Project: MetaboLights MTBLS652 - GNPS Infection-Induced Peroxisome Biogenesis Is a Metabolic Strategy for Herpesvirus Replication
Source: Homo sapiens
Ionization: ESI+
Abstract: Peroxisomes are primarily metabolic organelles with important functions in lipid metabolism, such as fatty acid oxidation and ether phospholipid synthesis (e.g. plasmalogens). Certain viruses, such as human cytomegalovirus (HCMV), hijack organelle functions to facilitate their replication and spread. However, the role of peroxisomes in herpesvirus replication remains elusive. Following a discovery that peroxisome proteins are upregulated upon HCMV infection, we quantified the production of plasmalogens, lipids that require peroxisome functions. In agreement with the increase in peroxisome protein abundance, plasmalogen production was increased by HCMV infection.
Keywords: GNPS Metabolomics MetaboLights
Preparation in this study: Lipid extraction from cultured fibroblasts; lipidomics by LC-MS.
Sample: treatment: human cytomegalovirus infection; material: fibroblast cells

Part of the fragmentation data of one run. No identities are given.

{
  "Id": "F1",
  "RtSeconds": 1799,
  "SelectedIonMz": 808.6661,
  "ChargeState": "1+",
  "peaks": [[312.1985,0.105],[394.4492,0.112],[478.2747,0.243],[504.3115,0.571],[505.6729,0.138],[506.2545,0.308],[534.2155,0.094],[539.3662,0.118],[567.2782,0.120],[653.0020,0.272],[665.6082,0.661],[666.3562,0.375],[667.6371,0.109],[749.3233,1.000],[764.9786,0.293],[765.5324,0.081],[790.1595,0.143],[790.8924,0.208]]
}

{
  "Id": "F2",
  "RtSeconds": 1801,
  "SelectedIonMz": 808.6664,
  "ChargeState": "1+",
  "peaks": [[393.1536,0.110],[394.2774,0.107],[395.0042,0.095],[504.1973,0.404],[505.0870,0.188],[506.3534,0.430],[507.2454,0.156],[526.3839,0.233],[646.4682,0.124],[652.5102,0.238],[665.6891,0.525],[666.4659,0.347],[667.5670,0.235],[748.3911,0.106],[749.3325,1.000],[765.2393,0.235],[789.9766,0.340],[790.5424,0.333]]
}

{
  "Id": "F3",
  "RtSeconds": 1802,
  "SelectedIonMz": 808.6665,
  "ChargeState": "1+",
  "peaks": [[393.2339,0.095],[394.3380,0.122],[401.3673,0.069],[478.1620,0.086],[504.1228,0.453],[504.7579,0.189],[505.5963,0.400],[506.3311,0.308],[507.2014,0.314],[527.3215,0.079],[628.3384,0.190],[664.9769,0.094],[665.6852,1.000],[666.9120,0.413],[667.4368,0.148],[749.4048,0.357],[765.3417,0.156],[790.3222,0.895]]
}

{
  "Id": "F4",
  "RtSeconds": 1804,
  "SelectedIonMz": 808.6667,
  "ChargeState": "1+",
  "peaks": [[393.3681,0.200],[394.3820,0.109],[478.3494,0.109],[504.1799,0.428],[505.2492,0.595],[506.2236,0.304],[507.2927,0.217],[523.8348,0.174],[524.4674,0.182],[605.2021,0.123],[628.2623,0.433],[652.8887,0.116],[665.5347,0.716],[666.3926,0.568],[667.3458,0.264],[749.2718,0.679],[765.1900,0.184],[790.3271,1.000]]
}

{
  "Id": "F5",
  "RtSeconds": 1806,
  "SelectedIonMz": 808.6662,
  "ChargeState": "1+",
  "peaks": [[393.1622,0.127],[394.1617,0.120],[504.2053,0.403],[506.2032,0.647],[506.7484,0.151],[507.3480,0.197],[523.5634,0.096],[524.5568,0.103],[607.4005,0.198],[628.3762,0.142],[665.4216,0.856],[666.2666,0.403],[667.2311,0.182],[749.3001,0.427],[765.3384,0.175],[789.6272,0.173],[790.1549,1.000],[790.7622,0.170]]
}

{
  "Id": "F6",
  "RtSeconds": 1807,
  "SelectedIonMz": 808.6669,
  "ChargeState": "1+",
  "peaks": [[394.0209,0.250],[504.2535,0.451],[505.0522,0.220],[506.1743,0.610],[507.2604,0.232],[507.9576,0.061],[511.4484,0.066],[524.3684,0.106],[532.2451,0.081],[628.2560,0.252],[653.0148,0.109],[665.4797,0.861],[666.2965,0.747],[666.8647,0.396],[667.4461,0.231],[748.8468,0.292],[764.9882,0.083],[790.3943,1.000]]
}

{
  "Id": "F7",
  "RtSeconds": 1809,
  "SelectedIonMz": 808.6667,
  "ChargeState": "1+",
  "peaks": [[392.1435,0.061],[478.0698,0.097],[504.3430,0.333],[505.2658,0.297],[506.2998,0.564],[507.1974,0.267],[508.3245,0.079],[605.1755,0.120],[607.2953,0.078],[628.2021,0.230],[652.7361,0.091],[665.7148,1.000],[666.6376,0.473],[667.4039,0.094],[679.5511,0.139],[749.2431,0.197],[765.0621,0.239],[790.2756,0.745]]
}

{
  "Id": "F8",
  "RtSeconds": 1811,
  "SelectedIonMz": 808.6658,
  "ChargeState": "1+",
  "peaks": [[392.1669,0.141],[393.3792,0.105],[504.1708,0.547],[505.2581,0.250],[506.1312,0.731],[507.3761,0.290],[523.9398,0.177],[591.6580,0.093],[606.4353,0.129],[628.3144,0.334],[665.5433,0.785],[666.1887,0.780],[667.1477,0.522],[677.1752,0.095],[749.2613,0.457],[765.3403,0.169],[789.5045,0.113],[790.3505,1.000]]
}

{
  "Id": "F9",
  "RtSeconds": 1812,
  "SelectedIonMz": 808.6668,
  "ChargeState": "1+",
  "peaks": [[395.2756,0.067],[504.1809,0.391],[505.2669,0.234],[506.1638,0.536],[507.0932,0.194],[524.2426,0.103],[532.1042,0.092],[605.3380,0.067],[607.3602,0.113],[628.3390,0.197],[652.7642,0.085],[665.8260,1.000],[666.7479,0.302],[667.2737,0.224],[680.0355,0.123],[749.2023,0.283],[765.0912,0.053],[790.2842,0.779]]
}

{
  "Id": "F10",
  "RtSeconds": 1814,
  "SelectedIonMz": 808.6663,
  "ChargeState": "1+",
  "peaks": [[393.3284,0.110],[504.2663,0.205],[505.1021,0.156],[505.6932,0.325],[506.2940,0.493],[507.3305,0.235],[508.1992,0.071],[523.9121,0.176],[524.8691,0.072],[628.1884,0.258],[646.0915,0.089],[665.5077,1.000],[666.3175,0.373],[666.8882,0.270],[667.5455,0.112],[749.1728,0.198],[765.1529,0.146],[790.1584,0.799]]
}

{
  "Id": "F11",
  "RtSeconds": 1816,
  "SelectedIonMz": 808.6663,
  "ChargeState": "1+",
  "peaks": [[394.3288,0.059],[504.2090,0.345],[505.1236,0.192],[506.1726,0.485],[507.1767,0.126],[523.7388,0.078],[605.6280,0.074],[606.3328,0.078],[607.3680,0.143],[628.3347,0.106],[652.9132,0.124],[665.7790,0.854],[666.3713,0.220],[667.0074,0.267],[749.2411,0.128],[765.4554,0.099],[789.6734,0.089],[790.2816,1.000]]
}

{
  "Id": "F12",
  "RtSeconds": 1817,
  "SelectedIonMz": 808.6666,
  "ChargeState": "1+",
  "peaks": [[393.0858,0.098],[395.1739,0.075],[504.2476,0.476],[505.3624,0.256],[506.2558,0.571],[507.2494,0.298],[523.6500,0.071],[525.0029,0.142],[605.4532,0.097],[606.2436,0.059],[606.7468,0.127],[607.5177,0.153],[628.2294,0.142],[665.6851,1.000],[666.7881,0.445],[749.1948,0.238],[789.6583,0.061],[790.3367,0.860]]
}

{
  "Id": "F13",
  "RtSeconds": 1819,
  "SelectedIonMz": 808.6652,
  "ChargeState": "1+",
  "peaks": [[393.2150,0.107],[394.1567,0.121],[395.2390,0.077],[504.2670,0.686],[505.2640,0.354],[506.1756,0.746],[506.9557,0.070],[507.4774,0.125],[605.3394,0.072],[606.4622,0.071],[607.2914,0.327],[628.2785,0.274],[665.8113,0.963],[666.6583,0.175],[667.2238,0.298],[749.1803,0.472],[765.1433,0.079],[790.2070,1.000]]
}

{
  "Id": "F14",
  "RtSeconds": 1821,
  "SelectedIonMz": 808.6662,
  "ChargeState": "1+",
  "peaks": [[297.2727,0.060],[395.0975,0.104],[504.2122,0.356],[505.1384,0.103],[506.3273,0.385],[507.3109,0.169],[532.2295,0.037],[605.5228,0.075],[607.3910,0.146],[628.1627,0.192],[646.1609,0.074],[652.7563,0.053],[665.7040,0.756],[666.6111,0.187],[667.3107,0.132],[749.3231,0.260],[765.6241,0.075],[790.1259,1.000]]
}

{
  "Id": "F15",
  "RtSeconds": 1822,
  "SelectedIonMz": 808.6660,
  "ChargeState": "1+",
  "peaks": [[393.4308,0.072],[394.1927,0.104],[504.1792,0.378],[505.1462,0.181],[505.7284,0.133],[506.2382,0.504],[507.2083,0.161],[523.1909,0.078],[606.2673,0.070],[607.2877,0.189],[627.9142,0.070],[628.4273,0.099],[665.7041,1.000],[666.5841,0.481],[667.6829,0.065],[749.4905,0.130],[790.1360,0.708],[790.7772,0.214]]
}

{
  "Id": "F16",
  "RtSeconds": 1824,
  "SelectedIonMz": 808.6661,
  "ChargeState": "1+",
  "peaks": [[395.2480,0.058],[447.0175,0.075],[504.1992,0.391],[505.1817,0.206],[506.1732,0.566],[507.1092,0.184],[523.5496,0.085],[524.1448,0.068],[606.9855,0.062],[607.5366,0.134],[628.1503,0.254],[665.2646,0.375],[665.9224,0.845],[666.7517,0.146],[667.3706,0.212],[748.5526,0.097],[749.0918,0.221],[790.1865,1.000]]
}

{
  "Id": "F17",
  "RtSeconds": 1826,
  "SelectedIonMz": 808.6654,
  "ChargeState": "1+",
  "peaks": [[394.3619,0.050],[478.5088,0.059],[504.2837,0.327],[505.3438,0.162],[506.1984,0.562],[507.2330,0.259],[523.2064,0.066],[523.7957,0.095],[606.2057,0.078],[607.4058,0.147],[628.3699,0.342],[665.7381,0.793],[666.3613,0.315],[667.1392,0.342],[679.7910,0.124],[749.2834,0.247],[790.1382,1.000],[790.6934,0.058]]
}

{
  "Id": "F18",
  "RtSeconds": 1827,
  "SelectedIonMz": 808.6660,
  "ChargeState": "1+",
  "peaks": [[393.2149,0.047],[394.2713,0.059],[395.2112,0.079],[504.3268,0.182],[505.2030,0.153],[506.3147,0.450],[507.2972,0.108],[524.2049,0.065],[606.6456,0.066],[607.2349,0.088],[628.2213,0.172],[665.7753,0.854],[666.6896,0.249],[667.4242,0.081],[680.9085,0.029],[749.4109,0.218],[790.2386,1.000],[790.9525,0.057]]
}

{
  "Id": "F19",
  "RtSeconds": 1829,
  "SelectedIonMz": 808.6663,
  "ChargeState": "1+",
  "peaks": [[391.0891,0.094],[392.0731,0.048],[393.1901,0.062],[394.3841,0.048],[504.2021,0.340],[505.2555,0.247],[506.1440,0.381],[507.1443,0.155],[606.1692,0.093],[607.4959,0.175],[628.1888,0.080],[664.9103,0.060],[665.7535,1.000],[666.6274,0.229],[667.4622,0.109],[749.3712,0.220],[789.6575,0.061],[790.4349,0.841]]
}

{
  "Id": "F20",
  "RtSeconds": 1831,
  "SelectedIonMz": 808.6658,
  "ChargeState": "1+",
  "peaks": [[391.0988,0.061],[504.1584,0.363],[505.2150,0.327],[506.1902,0.560],[507.1908,0.237],[606.2902,0.088],[606.8224,0.080],[607.4535,0.124],[628.2345,0.333],[665.2763,0.214],[665.9755,0.736],[667.0065,0.448],[668.2827,0.058],[679.6009,0.060],[748.7986,0.068],[749.5298,0.079],[789.4934,0.088],[790.2203,1.000]]
}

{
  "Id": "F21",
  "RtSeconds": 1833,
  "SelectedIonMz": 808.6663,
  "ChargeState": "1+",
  "peaks": [[393.0240,0.045],[394.1652,0.035],[504.1885,0.347],[505.2374,0.188],[506.2348,0.419],[507.2956,0.151],[523.5828,0.073],[524.1931,0.121],[524.9080,0.105],[605.3672,0.058],[607.3530,0.168],[628.2921,0.243],[665.7786,0.747],[666.7183,0.365],[667.4105,0.108],[680.4059,0.051],[749.2787,0.207],[790.3253,1.000]]
}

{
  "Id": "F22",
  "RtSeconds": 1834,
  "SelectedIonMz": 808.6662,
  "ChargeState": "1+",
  "peaks": [[363.1478,0.066],[394.1722,0.047],[504.2614,0.173],[505.1396,0.105],[506.1749,0.463],[507.2882,0.151],[605.1448,0.064],[607.3514,0.208],[610.2356,0.076],[628.2911,0.328],[639.2523,0.062],[665.3824,0.241],[665.9489,0.581],[666.5575,0.189],[667.2464,0.247],[749.0634,0.088],[749.5680,0.070],[790.1658,1.000]]
}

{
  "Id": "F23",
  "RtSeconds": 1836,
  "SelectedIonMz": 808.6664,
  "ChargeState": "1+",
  "peaks": [[391.0468,0.060],[394.1837,0.041],[504.2325,0.219],[505.2456,0.209],[506.2033,0.323],[507.1681,0.184],[523.8549,0.043],[606.4044,0.038],[607.3073,0.132],[628.2448,0.287],[645.8845,0.070],[665.6931,0.687],[666.6473,0.296],[667.5695,0.111],[721.2198,0.034],[749.3306,0.165],[764.9761,0.041],[790.1606,1.000]]
}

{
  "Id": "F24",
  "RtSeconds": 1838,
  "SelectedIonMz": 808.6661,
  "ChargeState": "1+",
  "peaks": [[390.1458,0.067],[392.1864,0.096],[504.1743,0.218],[505.2587,0.220],[506.3476,0.345],[507.2594,0.130],[524.5930,0.068],[606.3975,0.062],[607.2648,0.203],[628.3812,0.107],[665.5421,0.768],[666.3833,0.515],[667.2795,0.152],[721.1810,0.051],[748.7380,0.065],[749.4125,0.181],[757.6544,0.049],[790.2606,1.000]]
}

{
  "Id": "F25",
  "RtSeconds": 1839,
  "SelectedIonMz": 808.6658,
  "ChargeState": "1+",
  "peaks": [[390.2174,0.060],[504.1495,0.243],[505.1821,0.185],[506.2216,0.288],[507.1798,0.161],[523.2929,0.072],[524.1992,0.085],[605.5616,0.063],[606.3893,0.042],[607.4260,0.178],[628.2963,0.166],[639.3952,0.069],[665.5954,0.287],[666.3860,0.198],[667.3378,0.216],[721.0724,0.078],[749.3893,0.159],[790.2555,1.000]]
}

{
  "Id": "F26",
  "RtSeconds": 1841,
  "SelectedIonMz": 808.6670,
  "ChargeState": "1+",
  "peaks": [[390.1785,0.093],[391.1539,0.054],[392.1011,0.077],[504.2344,0.196],[505.2715,0.093],[506.2498,0.298],[507.3837,0.135],[605.4028,0.047],[607.2407,0.150],[628.2564,0.169],[665.1914,0.149],[665.7322,0.435],[666.4042,0.191],[667.1698,0.170],[720.5524,0.037],[749.2186,0.217],[790.1646,1.000],[790.6848,0.087]]
}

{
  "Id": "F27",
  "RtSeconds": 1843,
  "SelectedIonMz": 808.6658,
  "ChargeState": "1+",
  "peaks": [[390.1104,0.065],[391.1238,0.156],[393.4139,0.046],[418.3710,0.052],[504.2678,0.186],[505.2202,0.109],[506.2352,0.311],[507.1080,0.049],[607.4023,0.152],[628.2902,0.246],[665.9743,0.206],[666.6158,0.088],[667.3216,0.213],[721.1568,0.071],[749.1317,0.188],[790.1661,1.000],[790.6980,0.124],[794.8246,0.057]]
}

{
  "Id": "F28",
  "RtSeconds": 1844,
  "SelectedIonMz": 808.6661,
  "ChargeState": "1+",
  "peaks": [[390.2402,0.167],[391.1766,0.347],[392.0465,0.122],[418.1430,0.112],[504.2475,0.286],[505.2708,0.364],[505.8976,0.146],[506.4309,0.260],[507.1716,0.218],[607.5148,0.204],[628.2994,0.416],[665.1025,0.168],[665.6411,0.408],[666.4292,0.570],[667.2491,0.454],[749.3081,0.568],[789.8752,0.820],[790.5011,1.000]]
}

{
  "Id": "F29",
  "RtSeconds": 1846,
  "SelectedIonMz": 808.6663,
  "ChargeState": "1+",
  "peaks": [[390.1884,0.155],[391.1313,0.168],[392.2399,0.092],[504.1601,0.165],[505.3027,0.123],[506.3258,0.186],[507.4614,0.090],[524.1305,0.064],[607.3625,0.258],[628.3797,0.326],[665.2257,0.098],[665.9039,0.319],[666.8378,0.069],[667.3661,0.150],[748.8317,0.229],[749.4196,0.137],[789.7140,0.122],[790.3670,1.000]]
}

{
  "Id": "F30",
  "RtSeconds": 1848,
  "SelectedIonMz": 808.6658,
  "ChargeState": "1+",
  "peaks": [[390.2566,0.177],[391.2131,0.259],[392.2800,0.107],[417.2143,0.073],[418.1109,0.121],[504.2884,0.081],[505.2730,0.133],[506.1706,0.298],[507.1962,0.123],[606.8264,0.062],[607.3448,0.120],[628.4296,0.156],[665.9093,0.149],[666.8031,0.138],[667.3120,0.152],[721.0105,0.062],[749.3159,0.181],[790.3145,1.000]]
}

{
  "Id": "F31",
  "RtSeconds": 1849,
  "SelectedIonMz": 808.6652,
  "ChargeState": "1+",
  "peaks": [[390.0260,0.074],[391.2116,0.153],[392.1686,0.121],[419.4024,0.046],[504.2109,0.121],[505.0895,0.052],[506.3145,0.107],[606.9885,0.056],[628.2421,0.090],[628.7552,0.047],[639.2581,0.094],[665.4689,0.079],[666.1038,0.205],[667.3270,0.220],[721.1356,0.070],[748.8499,0.086],[749.4524,0.230],[790.2856,1.000]]
}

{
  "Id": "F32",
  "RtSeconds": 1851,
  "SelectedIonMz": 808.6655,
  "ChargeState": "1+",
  "peaks": [[294.1236,0.066],[390.1334,0.304],[391.1874,0.343],[392.1718,0.322],[417.2250,0.059],[504.4763,0.145],[505.5564,0.056],[506.2596,0.086],[507.0873,0.068],[605.5286,0.081],[607.3629,0.169],[628.0655,0.141],[665.9184,0.282],[667.2686,0.250],[721.1482,0.147],[749.1545,0.317],[790.1651,1.000],[790.8379,0.152]]
}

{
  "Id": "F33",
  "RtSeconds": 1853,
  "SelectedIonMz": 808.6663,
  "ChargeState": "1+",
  "peaks": [[390.1810,0.229],[391.2570,0.351],[392.0989,0.200],[417.0992,0.083],[418.2925,0.146],[419.0537,0.137],[504.3200,0.125],[506.2410,0.141],[607.2869,0.170],[628.0596,0.163],[628.6363,0.140],[666.5994,0.079],[667.4744,0.315],[680.3493,0.066],[721.1517,0.174],[749.3920,0.431],[789.8585,0.167],[790.4214,1.000]]
}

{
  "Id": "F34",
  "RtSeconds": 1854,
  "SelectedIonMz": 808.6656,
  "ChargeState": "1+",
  "peaks": [[390.0920,0.413],[391.1982,0.672],[392.0804,0.197],[417.2357,0.114],[418.3028,0.208],[419.2334,0.182],[526.0069,0.100],[607.4597,0.110],[628.2814,0.197],[646.0682,0.138],[647.1188,0.087],[652.7054,0.106],[666.1439,0.347],[667.1628,0.427],[748.7995,0.438],[749.4041,0.370],[764.6699,0.110],[790.2204,1.000]]
}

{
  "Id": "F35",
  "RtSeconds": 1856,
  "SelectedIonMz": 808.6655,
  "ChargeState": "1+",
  "peaks": [[321.3793,0.183],[387.8586,0.204],[390.1976,0.711],[391.1668,1.000],[392.1989,0.211],[417.2917,0.426],[418.2025,0.226],[419.2720,0.247],[505.2425,0.320],[607.4918,0.221],[623.2963,0.158],[665.7932,0.404],[667.5092,0.418],[749.4030,0.745],[758.6119,0.151],[765.3657,0.208],[789.9472,0.162],[790.4871,0.451]]
}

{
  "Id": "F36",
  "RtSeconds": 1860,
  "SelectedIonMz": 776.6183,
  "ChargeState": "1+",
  "peaks": [[363.2241,0.091],[386.3832,0.057],[392.1353,0.136],[510.9972,0.125],[523.7500,0.043],[538.5000,0.022],[591.2137,0.583],[591.8334,0.043],[605.4167,0.024],[635.4099,0.133],[733.2271,1.000],[740.4167,0.034]]
}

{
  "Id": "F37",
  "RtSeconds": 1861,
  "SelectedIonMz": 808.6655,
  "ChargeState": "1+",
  "peaks": [[334.1270,0.071],[370.1667,0.047],[382.2500,0.054],[390.0269,0.401],[391.0134,0.267],[392.4167,0.042],[417.4525,0.077],[419.1664,0.076],[506.2500,0.056],[625.1667,0.047],[628.4656,0.092],[667.3104,0.623],[685.3701,0.288],[721.1014,0.223],[749.0943,0.374],[749.6241,0.090],[764.7520,0.218],[790.1694,1.000]]
}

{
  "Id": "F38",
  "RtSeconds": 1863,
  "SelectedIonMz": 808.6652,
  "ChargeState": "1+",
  "peaks": [[390.1797,0.196],[391.2496,0.400],[392.2082,0.552],[397.3333,0.046],[418.1899,0.233],[419.1101,0.235],[523.8333,0.053],[580.5000,0.049],[611.3660,0.078],[628.1616,0.172],[667.3077,0.476],[707.0834,0.043],[749.3723,0.481],[764.7816,0.082],[765.3334,0.042],[786.5833,0.205],[789.7422,0.236],[790.3336,1.000]]
}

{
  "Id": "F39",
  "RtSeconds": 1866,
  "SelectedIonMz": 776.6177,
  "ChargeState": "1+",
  "peaks": [[253.0833,0.026],[386.2477,0.119],[392.1929,0.119],[414.3333,0.025],[492.2509,0.092],[508.6950,0.081],[523.9587,0.051],[524.6957,0.082],[538.4167,0.024],[591.2433,0.886],[605.7879,0.076],[607.3604,0.434],[629.4167,0.043],[633.2868,0.069],[635.3599,0.337],[659.0440,0.054],[680.9167,0.028],[733.3031,1.000]]
}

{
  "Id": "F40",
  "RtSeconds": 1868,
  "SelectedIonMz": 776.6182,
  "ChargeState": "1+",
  "peaks": [[294.3611,0.063],[369.8714,0.062],[386.3358,0.094],[392.1766,0.355],[506.1758,0.099],[524.3662,0.063],[538.0797,0.084],[591.2352,0.767],[606.1956,0.084],[607.3232,0.234],[633.3764,0.109],[634.4397,0.332],[635.3328,1.000],[733.1350,0.708],[733.7327,0.132],[743.5775,0.123],[755.7781,0.063],[758.0450,0.073]]
}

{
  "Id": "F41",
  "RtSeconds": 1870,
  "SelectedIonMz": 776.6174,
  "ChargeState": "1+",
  "peaks": [[282.8626,0.063],[392.2096,0.107],[492.3471,0.127],[496.0924,0.076],[524.2663,0.145],[564.6194,0.072],[591.2640,1.000],[605.2980,0.134],[607.4798,0.442],[623.3723,0.077],[633.3704,0.263],[634.2959,0.127],[635.2261,0.854],[694.9614,0.064],[696.7969,0.089],[733.1431,0.774],[733.8003,0.084],[742.6333,0.054]]
}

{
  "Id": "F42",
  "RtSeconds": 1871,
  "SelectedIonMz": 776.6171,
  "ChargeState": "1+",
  "peaks": [[292.1667,0.029],[340.1255,0.068],[344.9167,0.022],[364.1372,0.076],[380.0833,0.028],[385.1667,0.023],[392.0675,0.262],[494.1984,0.055],[506.3921,0.149],[524.3478,0.071],[538.2939,0.048],[590.6029,0.163],[591.2605,1.000],[593.5000,0.038],[601.5834,0.021],[633.5000,0.027],[635.2042,0.050],[733.2293,0.242]]
}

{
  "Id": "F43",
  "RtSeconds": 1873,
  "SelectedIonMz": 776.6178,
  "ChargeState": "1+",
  "peaks": [[364.0404,0.036],[385.2911,0.031],[390.2583,0.072],[392.2894,0.043],[478.3346,0.073],[520.2123,0.033],[591.2238,1.000],[606.1981,0.060],[607.3041,0.083],[633.4402,0.105],[635.2717,0.393],[635.7794,0.042],[641.4483,0.040],[645.5440,0.036],[648.6140,0.043],[733.0842,0.337],[755.8443,0.092],[758.4438,0.041]]
}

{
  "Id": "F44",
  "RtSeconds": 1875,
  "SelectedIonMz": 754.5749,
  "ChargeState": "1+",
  "peaks": [[266.1588,0.143],[294.1724,0.089],[363.1420,0.193],[364.1119,1.000],[378.0948,0.015],[390.0917,0.027],[391.1644,0.375],[392.1373,0.794],[613.1490,0.019],[736.2795,0.146]]
}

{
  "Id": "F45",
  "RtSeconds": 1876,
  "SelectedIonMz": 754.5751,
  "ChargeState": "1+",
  "peaks": [[266.1341,0.137],[294.1656,0.097],[363.1605,0.221],[364.0964,1.000],[390.1292,0.028],[391.1801,0.393],[392.1284,0.925],[613.0660,0.027],[736.2150,0.161]]
}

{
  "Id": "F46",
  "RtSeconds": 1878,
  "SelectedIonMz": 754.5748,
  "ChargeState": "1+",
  "peaks": [[266.1516,0.144],[294.1970,0.119],[363.1717,0.275],[364.1053,0.901],[390.0935,0.032],[391.1925,0.365],[392.1177,1.000],[613.1285,0.026],[736.1796,0.156],[736.7332,0.014]]
}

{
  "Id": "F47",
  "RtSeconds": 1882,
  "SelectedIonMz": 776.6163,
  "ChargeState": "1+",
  "peaks": [[264.0422,0.137],[385.3747,0.131],[392.2818,0.817],[423.2003,0.110],[473.4566,0.096],[478.4574,0.095],[492.2443,0.311],[506.2610,0.416],[510.6146,0.166],[524.1959,0.324],[538.3488,0.208],[591.3243,0.941],[606.5000,0.070],[607.2595,0.528],[633.3083,0.165],[635.4312,1.000],[712.5627,0.196],[733.5346,0.157]]
}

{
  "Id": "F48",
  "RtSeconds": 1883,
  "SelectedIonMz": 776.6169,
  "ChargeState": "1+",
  "peaks": [[294.1337,0.092],[385.1444,0.190],[390.0842,0.121],[392.1978,1.000],[478.3233,0.275],[492.2503,0.249],[506.3594,0.255],[524.3331,0.383],[591.2687,0.786],[606.6605,0.143],[607.4965,0.200],[614.7150,0.087],[633.1807,0.541],[635.2673,0.255],[733.0831,0.161],[741.3805,0.094],[757.8743,0.133],[758.4105,0.114]]
}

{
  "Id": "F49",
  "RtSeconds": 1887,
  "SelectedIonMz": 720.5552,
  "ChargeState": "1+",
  "peaks": [[370.2812,0.076],[579.1423,1.000],[579.6702,0.449],[611.7500,0.020],[637.5834,0.025],[702.5463,0.112]]
}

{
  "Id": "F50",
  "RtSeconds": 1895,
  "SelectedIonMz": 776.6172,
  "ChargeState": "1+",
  "peaks": [[492.4487,0.170],[522.5833,0.037],[538.1667,0.038],[547.5000,0.059],[561.0000,0.052],[591.4167,0.041],[593.4167,0.061],[621.6218,0.082],[633.0448,0.129],[648.2500,0.050],[733.1770,1.000],[757.7335,0.298]]
}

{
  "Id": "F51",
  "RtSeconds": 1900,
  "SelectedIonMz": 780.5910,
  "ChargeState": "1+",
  "peaks": [[266.1718,0.011],[292.2974,0.037],[294.1994,0.137],[364.1984,0.146],[389.0877,0.283],[390.0996,0.305],[391.1511,0.081],[392.1236,1.000],[417.1053,0.048],[418.1906,0.087],[639.1688,0.055],[762.2228,0.136]]
}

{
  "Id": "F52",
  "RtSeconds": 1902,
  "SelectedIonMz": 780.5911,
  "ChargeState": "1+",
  "peaks": [[266.1952,0.017],[292.1758,0.027],[294.1697,0.151],[363.1004,0.010],[364.1151,0.091],[389.1233,0.278],[390.1312,0.219],[391.1791,0.056],[392.1156,1.000],[417.1459,0.043],[418.1072,0.076],[639.1129,0.052],[762.2269,0.117],[762.7471,0.010]]
}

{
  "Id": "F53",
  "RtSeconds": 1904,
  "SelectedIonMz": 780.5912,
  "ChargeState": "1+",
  "peaks": [[292.1657,0.016],[294.1820,0.133],[364.0694,0.063],[389.1438,0.280],[390.1107,0.157],[391.1702,0.049],[392.0939,1.000],[417.1562,0.030],[418.1127,0.057],[639.2297,0.027],[762.2208,0.107]]
}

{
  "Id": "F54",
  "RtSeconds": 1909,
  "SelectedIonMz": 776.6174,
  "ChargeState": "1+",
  "peaks": [[293.8978,0.036],[385.2371,0.067],[392.2050,0.149],[414.2612,0.084],[483.4083,0.028],[492.1538,0.116],[510.2503,0.029],[524.1978,0.048],[591.3274,0.174],[593.2870,0.028],[633.5753,0.093],[634.5355,0.101],[635.2310,0.865],[713.5020,0.041],[730.4629,0.034],[732.4688,0.043],[733.2997,1.000],[758.3746,0.048]]
}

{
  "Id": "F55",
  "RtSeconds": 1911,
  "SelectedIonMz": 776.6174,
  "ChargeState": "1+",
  "peaks": [[282.8399,0.020],[363.8808,0.015],[392.2523,0.160],[414.2290,0.046],[464.6792,0.031],[478.4845,0.018],[492.2340,0.045],[524.3932,0.038],[591.3062,0.091],[593.1627,0.020],[633.3193,0.021],[634.6857,0.163],[635.3274,0.253],[663.1064,0.019],[733.1580,1.000],[740.8096,0.017],[758.2181,0.068],[758.8395,0.021]]
}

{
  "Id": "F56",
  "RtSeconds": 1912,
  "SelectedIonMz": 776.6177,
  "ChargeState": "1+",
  "peaks": [[372.3618,0.015],[392.1073,0.108],[414.2121,0.037],[465.3432,0.034],[506.3746,0.070],[520.3054,0.016],[524.2681,0.065],[538.3041,0.020],[591.2620,0.056],[633.3284,0.064],[634.3322,0.051],[634.9689,0.262],[635.5137,0.134],[653.8066,0.016],[715.1494,0.030],[730.4430,0.015],[733.1502,1.000],[758.3674,0.048]]
}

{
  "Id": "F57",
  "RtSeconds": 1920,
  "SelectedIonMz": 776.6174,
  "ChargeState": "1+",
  "peaks": [[371.1614,0.012],[385.2047,0.029],[392.2599,0.062],[414.1125,0.016],[465.1655,0.026],[483.2485,0.011],[506.3321,0.014],[524.1265,0.022],[591.3479,0.034],[618.7391,0.023],[633.4768,0.024],[634.8981,0.172],[635.4565,0.186],[653.3635,0.021],[678.0826,0.016],[733.1485,1.000],[733.8442,0.044],[758.2501,0.023]]
}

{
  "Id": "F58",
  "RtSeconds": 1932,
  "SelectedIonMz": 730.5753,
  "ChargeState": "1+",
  "peaks": [[266.1804,0.048],[294.1754,0.085],[339.1264,0.189],[352.9778,0.019],[364.1274,0.206],[367.2295,0.056],[378.1510,0.102],[390.1621,0.013],[392.0906,1.000],[404.4086,0.012],[406.2010,0.014],[589.2092,0.096],[712.2949,0.135]]
}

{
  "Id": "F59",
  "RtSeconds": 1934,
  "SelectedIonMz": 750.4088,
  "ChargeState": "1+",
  "peaks": [[292.1124,0.055],[316.1384,0.065],[356.0786,0.101],[363.7354,0.064],[365.8333,0.032],[380.3594,0.061],[451.2071,0.122],[495.3693,0.045],[596.3334,0.033],[607.1685,0.096],[609.3947,0.308],[648.3732,0.044],[662.9508,0.091],[669.3334,0.034],[687.2855,0.132],[709.1995,1.000],[732.3802,0.125],[732.9167,0.032]]
}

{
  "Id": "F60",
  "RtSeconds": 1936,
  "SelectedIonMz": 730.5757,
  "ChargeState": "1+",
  "peaks": [[266.2926,0.020],[294.2153,0.128],[339.1860,0.145],[364.1426,0.224],[367.2820,0.065],[378.1174,0.035],[392.1070,1.000],[404.1147,0.012],[589.2601,0.044],[711.4946,0.014],[712.2224,0.120]]
}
